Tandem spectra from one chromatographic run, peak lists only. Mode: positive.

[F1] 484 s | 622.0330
strong (>30%): 622.0273
medium (5-30%): 195.0961 242.0032 243.9375 247.9323 248.8065 266.8182 269.9643 277.0684 287.9589 372.9473 374.8604 384.3650 387.7303 393.9672 407.7595 414.9611 435.9965 437.9582 461.9383 471.8846 475.9928 480.0189 485.0474 514.1262 551.7404
weak (<5%): 518.9103 601.6971

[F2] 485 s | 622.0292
strong (>30%): 622.0310
medium (5-30%): 80.9416 133.1024 143.9972 162.9613 167.0647 190.9753 245.9390 247.9262 267.9393 269.9265 285.9478 310.9985 352.9391 384.8326 393.9781 411.9644 436.8696 456.9385 468.6800 470.9978 477.9894 512.9285 534.6618 549.3272 562.6040 605.4221 605.8384

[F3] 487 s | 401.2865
strong (>30%): 401.2870
medium (5-30%): 190.9036 231.1246 246.9442 250.8001 263.9050 273.1084 273.9622 276.8405 294.8513 297.9099 308.7603 314.1299 322.2304 324.7780 330.9915 344.8806 399.3539
weak (<5%): 268.9604 399.2723

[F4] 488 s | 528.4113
strong (>30%): 133.0848 511.3790 528.4113
medium (5-30%): 89.0579 133.0629 177.1070 198.8564 201.8554 273.2417 307.0337 356.9833 371.2140 376.1133 489.8454 512.4032 513.3918
weak (<5%): 168.0407 185.1944 212.9335 270.8704 299.1723 312.7493 372.2144 400.1868 437.6955 446.8442 460.8077 467.3526

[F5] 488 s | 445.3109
strong (>30%): 445.3122
medium (5-30%): 125.0331 172.8942 177.0128 199.9777 216.0308 226.0411 266.1692 305.1344 334.9922 362.9790 402.3379 423.1671
weak (<5%): 275.9409 415.0403

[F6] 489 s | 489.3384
strong (>30%): 489.3412
medium (5-30%): 170.9523 172.1185 190.8357 233.0074 252.7975 306.7839 317.8221 327.0235 384.9097 385.0295 419.1403 419.1789 424.1740 445.1168 487.3570
weak (<5%): 200.8536 298.8317 326.9226 379.2018 401.8786 401.9052 436.6606 449.3917

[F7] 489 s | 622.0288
strong (>30%): 622.0242
medium (5-30%): 186.0119 217.9271 229.0665 290.8829 381.7562 383.8329 470.7650 477.9934 540.0048 620.3845
weak (<5%): 125.9912 129.0470 151.0745 187.9433 315.1615 316.9399 350.9028 364.8064 399.7289 413.9592 421.2253 432.2889 435.9986 483.9154 493.1472 579.3883 620.1306

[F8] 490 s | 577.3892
strong (>30%): 577.3935
medium (5-30%): 168.0455 487.2448 515.6619
weak (<5%): 89.0580 132.9778 133.0832 154.9678 159.0324 179.1257 217.8808 285.9882 318.9802 326.7656 373.8484 387.1241 426.8146 449.0552 478.8457 484.1565 487.9610 488.7092 489.0381 525.0988 562.9526 574.4368 574.9373

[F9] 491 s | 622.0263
strong (>30%): 622.0251
medium (5-30%): 174.9724 231.9382 245.9407 246.9189 247.9896 271.9410 287.9522 351.9398 354.8913 380.8687 384.8446 393.9668 394.9721 404.7903 415.9720 418.7618 435.7802 436.3893 439.7754 455.9745 469.7784 483.0482 539.9909 554.6130
weak (<5%): 205.9754 308.7560 314.7793

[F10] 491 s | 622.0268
strong (>30%): 622.0315
medium (5-30%): 229.9261 287.9778 366.7220 380.8772 511.0434
weak (<5%): 149.0604 154.9243 170.0069 212.9003 226.8837 228.9007 284.8320 285.1813 289.9472 292.9206 329.9378 338.0302 349.8412 377.8441 455.9790 475.9894 477.9222 510.7964 525.8252 569.1664 605.3462 619.4794

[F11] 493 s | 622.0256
strong (>30%): 622.0269
medium (5-30%): 187.9454 351.9601 378.8905 379.9015 477.9887 532.1330
weak (<5%): 96.9175 102.0624 119.0848 184.9661 210.1815 225.9198 289.9313 371.8969 380.3414 384.3668 385.1518 396.3069 400.7946 455.7892 463.1021 483.2290 512.8189 542.3960 551.3073 586.0482 614.7935

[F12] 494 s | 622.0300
strong (>30%): 622.0306
medium (5-30%): 168.9726 190.0431 205.9846 233.9711 243.9354 290.9355 351.9469 366.7250 377.4049 385.3223 393.9032 433.2570 477.9934 518.6545 546.8284 558.0164 619.4377
weak (<5%): 204.9884 238.9716 256.8226 258.9961 289.9467 330.7532 350.0283 412.0163 506.6769 554.8384

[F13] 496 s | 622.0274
strong (>30%): 622.0294
medium (5-30%): 152.0674 243.9403 247.9276 285.9344 289.9431 290.9246 291.9336 309.9540 313.1854 329.9493 352.9211 368.7114 384.3481 387.3152 410.8987 414.0025 432.8813 440.9106 477.9846 536.9228 540.0075
weak (<5%): 227.9234 373.9427 413.9356 460.9554 466.2339 476.0029

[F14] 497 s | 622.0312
strong (>30%): 622.0262
medium (5-30%): 157.0866 210.9211 243.9332 248.8023 252.9311 264.7816 270.9279 285.9514 310.8794 331.9194 352.9189 359.0503 369.8970 386.3207 395.2827 398.9714 400.0025 413.9917 417.9729 420.1965 427.0829 455.1946 455.9868 476.9978 477.9768 486.2429 507.1184

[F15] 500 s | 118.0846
strong (>30%): 118.0849
medium (5-30%): 100.0760 112.9527 115.0073
weak (<5%): 76.9278

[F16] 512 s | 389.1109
strong (>30%): 167.0456 223.0633 225.0399 299.0599
medium (5-30%): 149.0483 151.0223 173.0596 177.1069 185.1558 206.9986 209.0169 224.0582 233.1269 239.1446 266.9821 268.9449 280.9515 281.0838 281.8409 283.0645 283.1549 297.0740 355.0685 366.7250 366.9788 372.0938 383.7387 385.7210

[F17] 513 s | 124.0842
strong (>30%): 124.0854
medium (5-30%): 79.0503

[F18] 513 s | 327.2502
strong (>30%): 327.2505
medium (5-30%): 77.0040 79.0021 111.0424 198.0154 262.9537 296.1018
weak (<5%): 268.7778

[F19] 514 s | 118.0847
strong (>30%): 118.0855
medium (5-30%): 117.0988 117.9515 118.1029

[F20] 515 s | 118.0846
strong (>30%): 118.0851
medium (5-30%): 76.9282

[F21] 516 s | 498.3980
strong (>30%): 133.0841 481.3719 495.5748 498.4025
medium (5-30%): 89.0522 90.0573 93.0690 131.0721 135.0987 155.1776 199.2120 213.2205 262.8789 286.9099 289.2628 330.7227 382.8789 384.7091 406.2568 410.3546 482.3851 483.3411 483.3865 495.4416 495.5252 496.5535
weak (<5%): 287.2581 418.6546

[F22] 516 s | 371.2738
strong (>30%): 371.2735
medium (5-30%): 82.9419 96.0130 109.0997 111.1133 117.0701 123.0390 161.1292 189.0435 215.1823 226.0437 243.2075 248.2481 273.2515 288.1504 310.8585 336.1813 337.3168 354.3297 355.0438 369.3450 369.3888
weak (<5%): 369.2756

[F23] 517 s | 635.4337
strong (>30%): 635.4354
medium (5-30%): 632.4862
weak (<5%): 89.0568 139.0477 217.1109 235.1103 249.0076 270.1316 283.2662 309.0147 362.6818 366.2632 385.7389 385.7800 394.3120 395.7915 413.9874 436.6505 445.7948 447.2587 447.7317 485.0590 509.8378 559.8753 592.9167 597.0383 631.7880 633.4786

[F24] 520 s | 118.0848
strong (>30%): 118.0842
medium (5-30%): 94.9416

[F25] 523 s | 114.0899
strong (>30%): 114.0889
medium (5-30%): 113.0691 113.9642 113.9811 114.0553

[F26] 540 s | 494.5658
strong (>30%): 494.5638
weak (<5%): 108.0378 153.1544 168.0350 201.0092 208.8857 221.1345 241.0343 243.2677 307.9893 324.9357 326.7779 361.8311 376.9533 377.9902 384.9118 385.8934 388.6857 396.6799 397.8231 404.8537 405.0683 445.1645 454.9789 470.0526 471.0784 490.8076

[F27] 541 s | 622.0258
strong (>30%): 619.4334 622.0285
medium (5-30%): 80.9461 209.1332 220.8868 243.9379 243.9809 264.8817 291.9325 311.1644 316.7567 331.1806 331.9365 385.3016 391.8925 400.2510 407.7173 442.8756 482.0681 539.9969 558.0193 620.4536
weak (<5%): 226.9745 339.2908 421.9085 433.0337 528.6520 533.1320

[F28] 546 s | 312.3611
strong (>30%): 312.3609
medium (5-30%): 137.1311 148.0876 149.0586 191.0802 206.0535 212.8476 231.0504 291.0512 295.2246

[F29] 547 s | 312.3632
strong (>30%): 312.3613
medium (5-30%): 80.9453 82.9434 141.1267 225.0432 295.1876
weak (<5%): 188.8635 204.9120 226.0429 252.7967 270.1875 293.2103

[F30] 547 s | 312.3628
strong (>30%): 312.3620
medium (5-30%): 138.0069 140.9017 159.0410 249.2261 274.9192 290.8979 310.3257
weak (<5%): 162.0121 199.0057 229.0061 238.9467 279.2294

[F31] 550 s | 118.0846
strong (>30%): 118.0836
medium (5-30%): 76.9312

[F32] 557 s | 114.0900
strong (>30%): 114.0905
medium (5-30%): 74.9371 97.0286 110.0231

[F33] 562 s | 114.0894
strong (>30%): 114.0897
medium (5-30%): 90.9446 111.0131

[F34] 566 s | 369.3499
strong (>30%): 369.3538
medium (5-30%): 95.0819 97.1038 110.1057 111.1077 123.1167 135.1140 143.0161 147.1147 161.1306 163.1483 173.1333 201.1635 217.2087 219.2090 220.1183 243.1805 243.2122 247.2393 249.2553 255.2285 256.9407 260.2420 273.2700 305.0483
weak (<5%): 149.1236 311.2028 343.8682

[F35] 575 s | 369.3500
strong (>30%): 369.3517
medium (5-30%): 95.0805 97.0990 107.0819 119.0897 131.0132 133.0957 135.1130 147.1161 159.1157 161.1296 162.0873 173.0583 173.1313 175.1522 176.1491 201.1584 203.1801 243.2188 268.8156 274.2662 323.9247 328.7737
weak (<5%): 79.0445 138.9018 192.8463 245.2287 310.7321

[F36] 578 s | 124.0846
strong (>30%): 124.0850
medium (5-30%): 83.0600

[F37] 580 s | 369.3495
strong (>30%): 369.3522
medium (5-30%): 91.0522 95.0464 97.1024 109.0907 109.1357 119.0833 123.1184 133.1030 145.0976 147.1177 148.1196 149.1322 161.1312 162.1336 190.1653 203.1834 215.1909 229.2023 247.2418 257.2284 261.2005 284.1219 288.2768 300.3104 310.8596 329.8780 367.2614

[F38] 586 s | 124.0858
strong (>30%): 124.0842
medium (5-30%): 78.9718 94.0302

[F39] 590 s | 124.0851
strong (>30%): 124.0841
medium (5-30%): 101.9484 110.9757

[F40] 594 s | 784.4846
strong (>30%): 749.4494 784.4830
medium (5-30%): 93.0710 125.0624 143.0681 167.1016 169.0407 180.1050 183.0989 184.0699 185.1105 199.1313 207.1060 259.1481 266.8171 349.1993 368.2046 381.2239 382.2339 384.2466 432.2566 541.8425 595.0214 603.5389 623.6017 665.6506 780.9692 782.5723

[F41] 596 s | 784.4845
strong (>30%): 165.0918 784.4872
medium (5-30%): 86.0936 107.0743 124.0838 150.0699 153.0613 167.1085 168.1082 180.1100 181.1200 182.1169 183.1031 185.1158 197.0556 197.1161 199.1315 349.2044 363.2297 367.2011 381.2294 479.2847 548.3440 604.6079 675.0314 749.4501 749.4780 750.4661

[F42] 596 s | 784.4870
strong (>30%): 784.4830
medium (5-30%): 157.0753 165.0994 167.1021 168.1036 181.1226 183.0988 184.0788 185.0664 185.1235 199.1259 203.0242 223.1237 289.1378 361.2379 363.2075 383.2506 390.0371 458.7778 556.8024 565.3575 610.8103 633.6668 668.6330 749.4417 750.4491 782.4828 782.5771

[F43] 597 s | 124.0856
strong (>30%): 123.0902 124.0854
medium (5-30%): 124.0411
weak (<5%): 124.3021

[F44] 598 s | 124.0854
strong (>30%): 124.0839
medium (5-30%): 90.9467 115.9689
weak (<5%): 112.0458

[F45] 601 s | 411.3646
strong (>30%): 411.3597
medium (5-30%): 109.0661 121.0973 174.0109 175.1452 177.1024 184.8887 189.0848 189.1242 197.1071 236.8227 237.9763 239.1569 250.8063 254.1974 268.1404 275.2698 277.2852 327.3068 367.9111 372.1575 390.8396 409.1967 409.3769
weak (<5%): 385.7711 393.1025

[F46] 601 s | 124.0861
strong (>30%): 124.0850
medium (5-30%): 115.9618

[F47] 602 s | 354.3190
strong (>30%): 331.3040 354.3169
medium (5-30%): 80.9480 107.0508 117.0631 121.0610 143.0926 147.0806 157.0811 162.9036 194.8251 207.8562 207.9435 214.9046 311.1763 331.2643 332.3108 333.3009

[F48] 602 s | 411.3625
strong (>30%): 411.3660
medium (5-30%): 101.0656 122.1038 133.1064 137.0982 149.0984 157.0815 160.1216 169.1025 171.1136 175.1029 177.1692 191.1788 201.1221 204.8053 217.1419 237.9801 239.1760 257.1859 258.1926 295.2567 305.9680 327.0833 354.2371 373.7956 407.8159 408.4127 409.2751

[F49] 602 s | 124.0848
strong (>30%): 124.0835
medium (5-30%): 116.9731

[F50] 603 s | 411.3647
strong (>30%): 411.3648
medium (5-30%): 97.0564 111.1163 117.0814 149.1297 169.0867 171.1147 175.1070 203.9520 215.0330 241.2018 386.6978 394.3167
weak (<5%): 80.9458 152.9868 156.9946 194.8410 239.1703 255.0029 260.1952 266.9548 282.9525 354.1902 357.8210 365.2543 369.3716 371.2363 392.3349

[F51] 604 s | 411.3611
strong (>30%): 411.3598
medium (5-30%): 80.9445 93.0631 95.0845 121.0976 135.1035 145.0905 147.1182 149.1278 161.0915 165.1606 246.0501 270.2310 275.2761
weak (<5%): 131.0314 131.0883 168.0301 175.1133 244.9588 259.2437 275.3109 295.2962 373.2522 373.9112 391.3415

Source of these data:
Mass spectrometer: maXis
Material: monactin
Run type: standard
Method: maXis
Dataset: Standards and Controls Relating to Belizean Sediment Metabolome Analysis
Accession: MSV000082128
